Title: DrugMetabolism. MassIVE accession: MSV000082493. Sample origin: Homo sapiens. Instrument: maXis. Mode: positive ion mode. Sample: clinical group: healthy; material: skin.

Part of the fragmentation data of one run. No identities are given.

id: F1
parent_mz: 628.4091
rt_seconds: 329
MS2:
• 133.0837 — 4
• 188.0998 — 2
• 320.1816 — 2
• 545.4028 — 40
• 546.4057 — 12
• 547.4101 — 3
• 625.9385 — 3
• 626.3287 — 2
• 626.4335 — 4
• 628.4092 — 100

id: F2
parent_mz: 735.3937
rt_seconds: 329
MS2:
• 337.1030 — 2
• 615.4397 — 2
• 616.4479 — 1
• 634.4577 — 2
• 655.5027 — 1
• 731.4940 — 2
• 731.5392 — 2
• 732.5284 — 3
• 733.5078 — 2
• 735.3931 — 100

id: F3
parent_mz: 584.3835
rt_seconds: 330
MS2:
• 89.0566 — 2
• 133.0822 — 1
• 144.0760 — 1
• 177.1112 — 2
• 210.1164 — 1
• 221.1394 — 1
• 581.4568 — 1
• 581.9059 — 1
• 582.4066 — 3
• 584.3821 — 100

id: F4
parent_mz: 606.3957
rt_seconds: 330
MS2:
• 309.2787 — 6
• 523.4174 — 4
• 603.4426 — 62
• 603.9121 — 4
• 604.4482 — 24
• 606.3954 — 100

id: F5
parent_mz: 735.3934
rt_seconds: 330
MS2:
• 337.1009 — 1
• 615.4424 — 3
• 616.4421 — 1
• 635.4597 — 1
• 655.5024 — 1
• 731.5319 — 2
• 732.4911 — 2
• 732.5406 — 2
• 733.5181 — 2
• 735.3930 — 100

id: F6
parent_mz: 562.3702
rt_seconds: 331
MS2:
• 89.0572 — 2
• 207.1350 — 11
• 249.1451 — 2
• 265.2525 — 3
• 267.1563 — 3
• 298.1389 — 4
• 559.4185 — 34
• 559.8916 — 3
• 560.4205 — 14
• 562.3703 — 100

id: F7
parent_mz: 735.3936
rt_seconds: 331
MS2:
• 133.0847 — 1
• 299.0571 — 1
• 337.1052 — 1
• 655.5023 — 2
• 656.5009 — 1
• 731.5149 — 3
• 732.4479 — 1
• 732.5311 — 2
• 733.5027 — 4
• 735.3931 — 100

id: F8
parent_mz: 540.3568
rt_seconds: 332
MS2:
• 133.0918 — 2
• 177.1104 — 2
• 243.1429 — 1
• 497.2807 — 8
• 498.2816 — 2
• 537.3765 — 3
• 537.8746 — 2
• 538.3437 — 2
• 538.3774 — 2
• 540.3554 — 100

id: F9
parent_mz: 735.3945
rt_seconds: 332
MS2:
• 221.1424 — 1
• 337.1029 — 1
• 615.4420 — 2
• 634.4640 — 1
• 655.4979 — 2
• 656.5009 — 1
• 731.5233 — 2
• 732.5238 — 2
• 733.5082 — 5
• 735.3928 — 100

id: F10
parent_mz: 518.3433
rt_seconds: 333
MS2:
• 89.0547 — 2
• 177.1095 — 2
• 254.1403 — 2
• 309.2755 — 2
• 322.7422 — 2
• 323.2574 — 1
• 363.1769 — 2
• 515.3879 — 11
• 516.3956 — 5
• 518.3432 — 100

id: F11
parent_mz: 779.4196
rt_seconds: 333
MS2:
• 133.0802 — 1
• 659.4715 — 3
• 678.4833 — 3
• 679.4814 — 1
• 700.5223 — 1
• 775.5525 — 5
• 776.5492 — 4
• 777.4550 — 1
• 777.5322 — 5
• 779.4205 — 100

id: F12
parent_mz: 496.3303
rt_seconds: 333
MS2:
• 81.0648 — 2
• 89.0531 — 2
• 133.0805 — 3
• 144.0778 — 1
• 155.0968 — 1
• 177.1117 — 2
• 236.9965 — 1
• 494.3275 — 2
• 494.3697 — 2
• 496.3300 — 100

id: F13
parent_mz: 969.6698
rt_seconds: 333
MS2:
• 453.3389 — 1
• 495.3611 — 1
• 549.3754 — 1
• 965.7111 — 5
• 966.3710 — 1
• 966.5389 — 1
• 966.6446 — 1
• 966.7239 — 2
• 967.6750 — 3
• 969.6693 — 100

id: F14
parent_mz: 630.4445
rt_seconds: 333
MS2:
• 117.0870 — 32
• 157.1002 — 36
• 175.1343 — 37
• 186.1230 — 100
• 215.1452 — 64
• 273.1873 — 44
• 389.2458 — 24
• 425.3752 — 25
• 505.3318 — 39
• 627.4422 — 48

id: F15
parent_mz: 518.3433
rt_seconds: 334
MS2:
• 89.0539 — 3
• 395.2291 — 3
• 438.3630 — 3
• 459.2572 — 5
• 498.3837 — 4
• 515.3817 — 25
• 515.8484 — 3
• 516.3691 — 24
• 516.8315 — 6
• 518.3443 — 100

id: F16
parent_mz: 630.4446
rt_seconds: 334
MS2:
• 117.0870 — 79
• 157.0999 — 67
• 175.1317 — 36
• 186.1234 — 100
• 215.1431 — 48
• 233.1733 — 55
• 244.1641 — 50
• 445.2812 — 47
• 563.3752 — 38
• 627.4563 — 48

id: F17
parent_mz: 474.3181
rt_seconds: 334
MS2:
• 217.1430 — 21
• 239.2362 — 12
• 251.0457 — 17
• 307.1049 — 13
• 313.2749 — 34
• 363.1747 — 50
• 419.2382 — 15
• 455.3765 — 30
• 456.3737 — 18
• 474.3159 — 100

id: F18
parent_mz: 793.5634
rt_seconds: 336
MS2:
• 184.0754 — 2
• 450.2976 — 1
• 737.4812 — 1
• 789.5794 — 3
• 790.5613 — 3
• 790.6091 — 1
• 790.9952 — 1
• 791.4331 — 1
• 791.5629 — 3
• 793.5649 — 100

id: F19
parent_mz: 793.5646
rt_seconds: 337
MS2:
• 124.0752 — 1
• 184.0696 — 2
• 217.1061 — 1
• 365.1435 — 1
• 789.5580 — 3
• 789.6174 — 2
• 790.4949 — 1
• 790.5516 — 3
• 791.5625 — 2
• 793.5640 — 100

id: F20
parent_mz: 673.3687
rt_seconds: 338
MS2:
• 399.2797 — 6
• 407.2038 — 17
• 599.2963 — 7
• 617.3046 — 6
• 670.4537 — 79
• 670.7552 — 18
• 670.9596 — 72
• 671.3705 — 6
• 671.4592 — 55
• 673.3642 — 100

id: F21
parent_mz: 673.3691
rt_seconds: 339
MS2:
• 188.1022 — 6
• 365.1382 — 4
• 407.2075 — 15
• 670.4547 — 100
• 670.7491 — 15
• 670.9565 — 75
• 671.0889 — 14
• 671.4489 — 35
• 671.7546 — 8
• 673.3683 — 75

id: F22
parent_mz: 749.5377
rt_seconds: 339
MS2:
• 180.9900 — 7
• 299.0656 — 22
• 445.2879 — 6
• 745.5244 — 13
• 746.4426 — 7
• 746.5524 — 24
• 746.9583 — 6
• 747.5189 — 36
• 747.5696 — 13
• 749.5388 — 100

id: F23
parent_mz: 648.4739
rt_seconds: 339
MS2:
• 108.0818 — 12
• 117.0878 — 17
• 137.1048 — 13
• 157.1195 — 12
• 175.1321 — 43
• 204.1529 — 12
• 233.1771 — 17
• 337.1047 — 100
• 338.1040 — 12
• 645.4442 — 12

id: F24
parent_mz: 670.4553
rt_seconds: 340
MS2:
• 117.0873 — 4
• 325.2037 — 3
• 365.1346 — 3
• 407.2071 — 5
• 612.0054 — 3
• 667.3844 — 5
• 667.4543 — 9
• 667.5025 — 5
• 668.4645 — 4
• 670.4578 — 100

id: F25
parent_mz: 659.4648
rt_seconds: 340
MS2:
• 117.0883 — 80
• 175.1312 — 68
• 186.1237 — 92
• 215.1452 — 100
• 244.1639 — 37
• 273.1840 — 33
• 656.0791 — 38
• 656.4116 — 75
• 656.7437 — 41
• 657.4914 — 66

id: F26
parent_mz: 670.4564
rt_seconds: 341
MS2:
• 186.1210 — 3
• 215.0165 — 3
• 291.2242 — 2
• 401.2174 — 4
• 457.2759 — 2
• 667.3844 — 3
• 667.4659 — 7
• 667.4980 — 5
• 668.4640 — 2
• 670.4552 — 100

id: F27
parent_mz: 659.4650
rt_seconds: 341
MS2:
• 117.0880 — 56
• 175.1321 — 80
• 186.1210 — 95
• 215.1438 — 75
• 233.1755 — 45
• 244.1654 — 68
• 389.2537 — 36
• 447.3008 — 32
• 505.3354 — 37
• 657.4894 — 100

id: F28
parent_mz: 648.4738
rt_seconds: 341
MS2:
• 108.0820 — 56
• 115.0723 — 28
• 117.0877 — 66
• 137.1041 — 35
• 157.1184 — 27
• 166.1264 — 42
• 175.1307 — 81
• 204.1526 — 44
• 233.1737 — 52
• 337.1039 — 100

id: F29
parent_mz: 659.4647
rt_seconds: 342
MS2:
• 115.0704 — 55
• 117.0871 — 56
• 175.1306 — 56
• 186.1228 — 100
• 215.1438 — 80
• 233.1779 — 32
• 244.1647 — 36
• 273.1882 — 72
• 563.3784 — 30
• 657.4838 — 81

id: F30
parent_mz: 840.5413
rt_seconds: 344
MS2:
• 89.0543 — 2
• 133.0805 — 3
• 177.1145 — 2
• 210.1201 — 1
• 836.5829 — 5
• 837.5361 — 2
• 837.5864 — 4
• 838.0646 — 12
• 838.5643 — 13
• 840.5403 — 100

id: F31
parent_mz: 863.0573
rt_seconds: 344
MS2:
• 117.0874 — 3
• 177.1096 — 3
• 859.5209 — 5
• 859.5873 — 5
• 860.0816 — 9
• 860.5757 — 8
• 860.6287 — 3
• 861.0664 — 2
• 861.4218 — 17
• 863.0569 — 100

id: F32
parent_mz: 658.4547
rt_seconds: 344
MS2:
• 115.0722 — 74
• 117.0856 — 47
• 156.0932 — 52
• 185.1149 — 56
• 186.1212 — 54
• 214.1362 — 61
• 299.0629 — 47
• 655.4288 — 100
• 655.9327 — 56
• 656.4329 — 50

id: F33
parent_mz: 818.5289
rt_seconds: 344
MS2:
• 89.0539 — 1
• 133.0829 — 3
• 177.1115 — 1
• 221.1382 — 1
• 505.3460 — 2
• 815.4957 — 1
• 815.5446 — 1
• 816.0475 — 9
• 816.5558 — 10
• 818.5286 — 100

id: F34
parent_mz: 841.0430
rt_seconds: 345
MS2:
• 89.0546 — 4
• 133.0831 — 4
• 837.4998 — 5
• 837.5685 — 3
• 838.0591 — 10
• 838.5682 — 13
• 839.0657 — 7
• 839.4072 — 21
• 839.4818 — 4
• 841.0443 — 100

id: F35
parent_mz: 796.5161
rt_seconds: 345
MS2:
• 89.0565 — 2
• 133.0829 — 2
• 177.1059 — 1
• 337.1005 — 1
• 785.5275 — 1
• 792.5541 — 2
• 793.5552 — 2
• 794.0358 — 10
• 794.5417 — 11
• 796.5154 — 100

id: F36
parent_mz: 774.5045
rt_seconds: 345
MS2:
• 89.0545 — 3
• 133.0825 — 3
• 177.1113 — 4
• 337.1023 — 2
• 459.3256 — 7
• 460.3297 — 2
• 771.5336 — 2
• 772.0229 — 7
• 772.5281 — 9
• 774.5020 — 100

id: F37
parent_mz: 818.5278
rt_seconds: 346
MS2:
• 89.0545 — 6
• 133.0821 — 4
• 177.1121 — 3
• 507.3596 — 3
• 815.5579 — 6
• 816.0482 — 10
• 816.4116 — 3
• 816.5411 — 6
• 816.9697 — 3
• 818.5269 — 100

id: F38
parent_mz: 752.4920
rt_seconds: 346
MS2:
• 89.0545 — 2
• 133.0829 — 3
• 177.1096 — 2
• 199.1295 — 1
• 742.4961 — 1
• 749.4794 — 1
• 749.5270 — 1
• 750.0129 — 7
• 750.5133 — 7
• 752.4897 — 100

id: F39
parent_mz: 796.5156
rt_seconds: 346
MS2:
• 89.0535 — 4
• 133.0818 — 4
• 188.1059 — 3
• 337.1061 — 8
• 752.4920 — 3
• 792.5660 — 4
• 793.5017 — 5
• 794.0349 — 13
• 794.5355 — 10
• 796.5150 — 100

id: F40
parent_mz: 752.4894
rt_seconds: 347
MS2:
• 89.0555 — 1
• 133.0813 — 1
• 166.0893 — 1
• 177.1096 — 1
• 188.1013 — 1
• 741.9952 — 1
• 749.5176 — 1
• 750.0121 — 7
• 750.5160 — 7
• 752.4899 — 100

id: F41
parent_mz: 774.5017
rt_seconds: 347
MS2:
• 133.0816 — 3
• 188.1008 — 2
• 358.2759 — 3
• 730.9762 — 4
• 741.5012 — 3
• 771.4925 — 5
• 771.5911 — 4
• 772.0266 — 8
• 772.5234 — 8
• 774.5018 — 100

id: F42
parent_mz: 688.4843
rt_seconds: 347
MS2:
• 117.0867 — 22
• 133.0836 — 19
• 157.0996 — 15
• 175.1302 — 16
• 186.1203 — 25
• 215.1446 — 13
• 244.1638 — 29
• 447.2924 — 13
• 686.4490 — 100
• 686.9514 — 81

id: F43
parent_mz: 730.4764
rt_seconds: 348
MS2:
• 89.0546 — 1
• 133.0821 — 1
• 144.0726 — 1
• 177.1104 — 1
• 188.1024 — 1
• 719.9817 — 1
• 727.9957 — 8
• 728.4420 — 1
• 728.4996 — 5
• 730.4756 — 100

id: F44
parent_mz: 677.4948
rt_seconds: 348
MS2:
• 99.0760 — 26
• 108.0812 — 55
• 117.0875 — 78
• 137.1029 — 47
• 175.1315 — 100
• 204.1524 — 33
• 233.1748 — 75
• 262.1974 — 30
• 337.1018 — 29
• 365.1367 — 63

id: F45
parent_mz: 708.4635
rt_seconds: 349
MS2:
• 89.0536 — 1
• 133.0818 — 1
• 166.0883 — 1
• 177.1114 — 1
• 188.1003 — 2
• 210.1145 — 1
• 365.1381 — 3
• 705.9849 — 7
• 706.4863 — 5
• 708.4641 — 100

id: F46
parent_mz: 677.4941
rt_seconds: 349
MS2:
• 108.0814 — 53
• 117.0868 — 65
• 137.1043 — 70
• 166.1258 — 42
• 175.1322 — 100
• 177.1110 — 31
• 188.1003 — 41
• 204.1532 — 47
• 233.1740 — 68
• 365.1377 — 87

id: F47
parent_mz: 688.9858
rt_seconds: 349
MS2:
• 686.4497 — 100
• 686.9518 — 79
• 687.4536 — 33

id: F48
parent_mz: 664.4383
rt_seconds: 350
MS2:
• 89.0552 — 2
• 133.0827 — 1
• 155.0982 — 1
• 177.1107 — 1
• 221.1362 — 1
• 653.4401 — 1
• 653.9464 — 1
• 661.9613 — 6
• 662.4599 — 6
• 664.4368 — 100

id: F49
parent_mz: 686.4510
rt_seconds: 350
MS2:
• 117.0863 — 3
• 175.1305 — 2
• 185.1142 — 2
• 186.1224 — 3
• 215.1445 — 3
• 244.1642 — 3
• 273.1857 — 2
• 683.9732 — 6
• 684.4727 — 4
• 686.4500 — 100

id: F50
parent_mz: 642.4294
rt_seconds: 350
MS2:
• 89.0548 — 2
• 101.0542 — 1
• 133.0821 — 3
• 155.0998 — 1
• 177.1088 — 4
• 199.1219 — 2
• 221.1380 — 3
• 639.9451 — 6
• 640.4495 — 4
• 642.4243 — 100

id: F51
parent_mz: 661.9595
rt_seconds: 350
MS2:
• 89.0542 — 27
• 133.0820 — 39
• 166.0868 — 12
• 177.1095 — 22
• 221.1347 — 18
• 653.4446 — 33
• 653.9465 — 19
• 658.4979 — 11
• 659.4563 — 15
• 661.9600 — 100

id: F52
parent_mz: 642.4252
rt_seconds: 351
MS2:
• 89.0555 — 1
• 133.0829 — 2
• 177.1100 — 2
• 199.1230 — 1
• 221.1371 — 1
• 631.4321 — 1
• 631.9367 — 1
• 639.9476 — 5
• 640.4490 — 4
• 642.4242 — 100

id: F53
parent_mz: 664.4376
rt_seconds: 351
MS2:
• 89.0565 — 1
• 133.0818 — 2
• 144.0762 — 1
• 177.1111 — 1
• 276.1506 — 1
• 653.9425 — 1
• 661.4558 — 1
• 661.9590 — 5
• 662.4501 — 6
• 664.4370 — 100

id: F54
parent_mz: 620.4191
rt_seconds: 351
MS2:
• 89.0549 — 3
• 133.0821 — 3
• 177.1099 — 4
• 393.9720 — 2
• 475.9936 — 3
• 477.9895 — 3
• 540.0054 — 8
• 558.0168 — 4
• 617.9340 — 2
• 620.4117 — 100

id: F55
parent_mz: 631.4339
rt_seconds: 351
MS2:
• 89.0550 — 98
• 133.0827 — 96
• 144.0741 — 70
• 166.0870 — 60
• 188.1015 — 100
• 210.1159 — 58
• 232.1291 — 60
• 628.3900 — 57
• 628.4500 — 42
• 631.4322 — 68

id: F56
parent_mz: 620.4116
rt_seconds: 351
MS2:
• 89.0543 — 2
• 133.0826 — 2
• 177.1105 — 2
• 477.9886 — 2
• 540.0046 — 5
• 558.0162 — 2
• 609.4211 — 1
• 617.9303 — 4
• 618.4329 — 3
• 620.4113 — 100

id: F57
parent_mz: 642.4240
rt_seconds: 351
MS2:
• 133.0836 — 1
• 166.0887 — 2
• 177.1119 — 1
• 188.1012 — 1
• 221.1402 — 1
• 631.4269 — 1
• 631.9347 — 1
• 639.9455 — 4
• 640.4446 — 3
• 642.4241 — 100

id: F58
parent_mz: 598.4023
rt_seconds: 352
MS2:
• 89.0549 — 3
• 133.0818 — 4
• 155.0965 — 1
• 177.1102 — 4
• 199.1225 — 2
• 221.1380 — 1
• 595.2560 — 1
• 595.9202 — 2
• 596.4192 — 2
• 598.3981 — 100

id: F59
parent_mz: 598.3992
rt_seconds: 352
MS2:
• 89.0546 — 2
• 133.0827 — 2
• 177.1096 — 2
• 199.1230 — 1
• 221.1367 — 1
• 587.4049 — 2
• 587.9081 — 1
• 595.9197 — 3
• 596.4185 — 2
• 598.3979 — 100

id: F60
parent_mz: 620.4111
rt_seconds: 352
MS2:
• 89.0555 — 2
• 393.9713 — 2
• 475.9968 — 2
• 477.9886 — 3
• 540.0068 — 8
• 541.0110 — 1
• 558.0147 — 2
• 617.9323 — 2
• 618.4357 — 2
• 620.4106 — 100
